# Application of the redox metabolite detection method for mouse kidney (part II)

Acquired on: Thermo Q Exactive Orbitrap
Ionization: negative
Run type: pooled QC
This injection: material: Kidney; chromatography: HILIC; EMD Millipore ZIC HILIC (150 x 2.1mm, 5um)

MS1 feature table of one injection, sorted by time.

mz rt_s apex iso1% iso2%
332.916 481 5.7e4 - -
245.007 481 5.2e4 - -
331.918 481 4.8e4 - -
245.114 482 1.2e5 - -
383.114 483 5.1e5 - -
192.988 483 3.5e5 - -
315.057 483 3.0e5 - -
293.049 483 3.0e5 - -
74.007 483 2.9e5 - -
313.023 483 2.7e5 - -
334.991 483 2.4e5 17 -
320.998 483 2.0e5 - -
226.000 483 1.7e5 - -
86.000 483 1.5e5 - -
635.993 483 1.5e5 - -
509.018 483 1.3e5 - -
289.037 483 1.2e5 - -
74.962 483 1.1e5 - -
398.928 483 9.1e4 - -
326.072 483 6.9e4 - -
228.205 483 6.6e4 - -
250.947 483 5.7e4 - -
563.042 483 5.7e4 - -
368.158 483 5.3e4 - -
250.980 483 5.2e4 - -
301.104 483 5.2e4 - -
225.186 483 5.0e4 - -
249.034 483 4.9e4 - -
385.110 483 4.7e4 - -
185.969 484 4.4e5 - -
214.996 484 3.4e5 - -
173.093 484 2.9e5 - -
656.973 484 2.6e5 - -
157.012 484 2.3e5 - -
257.981 484 2.3e5 - -
123.999 484 1.8e5 - -
229.997 484 1.7e5 - -
334.046 484 1.6e5 - -
138.968 484 1.5e5 - -
216.993 484 1.5e5 - -
